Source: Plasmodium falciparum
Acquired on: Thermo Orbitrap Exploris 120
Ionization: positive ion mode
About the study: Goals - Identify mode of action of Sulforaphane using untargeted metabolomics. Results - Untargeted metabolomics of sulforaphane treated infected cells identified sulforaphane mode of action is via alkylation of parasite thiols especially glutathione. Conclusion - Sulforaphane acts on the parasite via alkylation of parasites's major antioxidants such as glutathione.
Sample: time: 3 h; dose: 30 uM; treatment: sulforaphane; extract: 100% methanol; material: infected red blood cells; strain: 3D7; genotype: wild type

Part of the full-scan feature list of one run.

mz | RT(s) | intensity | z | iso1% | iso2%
75.502 | 25 | 2.6e6 | - | - | -
162.149 | 37 | 2.5e6 | - | - | -
81.045 | 40 | 2.3e6 | - | - | -
81.045 | 75 | 2.3e6 | - | - | -
212.095 | 88 | 1.2e7 | - | - | -
81.045 | 92 | 2.3e6 | - | - | -
81.045 | 109 | 2.3e6 | - | - | -
81.045 | 121 | 2.3e6 | - | - | -
212.095 | 134 | 1.4e7 | - | - | -
575.504 | 140 | 4.2e6 | 1 | 40 | -
766.559 | 140 | 3.5e7 | 1 | 44 | 11
792.575 | 140 | 3.0e7 | 1 | 45 | 28
790.559 | 140 | 2.4e7 | 1 | 47 | -
788.544 | 140 | 2.0e7 | 1 | 43 | -
764.544 | 140 | 1.7e7 | 1 | 44 | -
577.519 | 140 | 1.3e7 | 1 | 35 | 8
814.559 | 140 | 1.2e7 | 1 | 46 | -
603.535 | 140 | 7.9e6 | 1 | 43 | -
762.528 | 140 | 7.6e6 | 1 | 42 | -
786.528 | 140 | 7.6e6 | 1 | 46 | -
816.575 | 140 | 5.3e6 | 1 | 55 | 28
749.533 | 140 | 4.5e6 | 1 | 42 | -
601.519 | 140 | 4.1e6 | 1 | 48 | -
840.576 | 140 | 3.1e6 | 1 | 55 | -
775.549 | 140 | 2.8e6 | 1 | 53 | -
605.551 | 140 | 2.6e6 | - | - | -
599.504 | 140 | 2.3e6 | 1 | 53 | -
810.528 | 141 | 5.0e6 | 1 | 48 | -
812.544 | 143 | 2.1e7 | 1 | 48 | -
836.544 | 143 | 8.9e6 | 1 | 53 | -
838.559 | 143 | 5.1e6 | 1 | 48 | -
84.510 | 143 | 3.2e6 | - | - | -
880.591 | 143 | 2.4e6 | 1 | 47 | -
636.557 | 144 | 2.5e6 | 1 | 49 | -
634.541 | 145 | 3.5e6 | 1 | 48 | -
660.557 | 145 | 3.1e6 | 1 | 52 | -
882.607 | 145 | 2.5e6 | 1 | 44 | 16
81.045 | 146 | 2.7e6 | - | - | -
807.573 | 147 | 1.2e7 | - | - | -
738.507 | 147 | 6.7e6 | 1 | 41 | -
680.481 | 147 | 5.9e6 | 1 | 38 | 10
663.454 | 147 | 3.4e6 | 1 | 47 | -
764.523 | 148 | 3.2e6 | 1 | 56 | -
832.586 | 148 | 2.8e6 | 1 | 56 | -
782.570 | 150 | 7.6e7 | 1 | 45 | -
808.585 | 150 | 5.6e7 | 1 | 51 | -
780.554 | 150 | 3.1e7 | 1 | 45 | -
756.554 | 150 | 3.0e7 | 1 | 47 | -
806.570 | 150 | 2.2e7 | - | - | -
834.601 | 150 | 9.0e6 | 1 | 47 | -
740.523 | 150 | 8.7e6 | 1 | 46 | -
730.539 | 150 | 6.4e6 | - | - | -
714.507 | 150 | 5.1e6 | 1 | 47 | -
86.953 | 150 | 3.5e6 | - | - | -
89.843 | 150 | 2.5e6 | - | - | -
784.585 | 150 | 5.8e7 | 1 | 48 | -
766.538 | 150 | 8.3e6 | - | - | -
84.398 | 150 | 3.1e6 | - | - | -
87.177 | 150 | 2.6e6 | - | - | -
707.542 | 152 | 4.3e6 | - | - | -
758.570 | 153 | 1.5e8 | 1 | 46 | -
732.554 | 153 | 4.0e7 | 1 | 46 | -
676.026 | 153 | 3.3e6 | - | - | -
731.542 | 153 | 2.6e6 | - | - | -
645.610 | 153 | 2.4e6 | - | - | -
666.310 | 153 | 2.3e6 | - | - | -
675.648 | 153 | 2.3e6 | - | - | -
84.286 | 154 | 6.9e6 | - | - | -
644.317 | 154 | 3.6e6 | - | - | -
754.539 | 154 | 2.8e6 | - | - | -
640.705 | 154 | 2.5e6 | - | - | -
685.233 | 154 | 2.4e6 | - | - | -
658.817 | 155 | 2.3e6 | - | - | -
690.324 | 156 | 2.6e6 | - | - | -
680.986 | 156 | 2.3e6 | - | - | -
646.297 | 156 | 2.2e6 | - | - | -
695.438 | 157 | 3.7e6 | - | - | -
685.543 | 157 | 3.6e6 | 3 | 82 | -
676.329 | 157 | 3.3e6 | - | - | -
689.536 | 157 | 3.3e6 | - | - | -
653.913 | 157 | 3.2e6 | - | - | -
671.624 | 157 | 3.0e6 | - | - | -
651.301 | 157 | 2.8e6 | - | - | -
645.108 | 157 | 2.6e6 | - | - | -
680.830 | 157 | 2.6e6 | - | - | -
665.976 | 157 | 2.5e6 | - | - | -
656.527 | 157 | 2.4e6 | - | - | -
763.478 | 157 | 2.3e6 | - | - | -
693.938 | 157 | 2.2e6 | - | - | -
706.539 | 158 | 1.1e7 | - | - | -
767.542 | 158 | 3.9e6 | - | - | -
645.509 | 158 | 3.3e6 | - | - | -
680.874 | 158 | 3.1e6 | - | - | -
796.586 | 158 | 2.7e6 | - | - | -
685.432 | 158 | 2.5e6 | 3 | 123 | -
684.731 | 158 | 2.4e6 | - | - | -
671.091 | 158 | 2.4e6 | - | - | -
704.524 | 158 | 2.3e6 | - | - | -
680.429 | 159 | 3.8e6 | - | - | -
640.805 | 159 | 3.1e6 | - | - | -
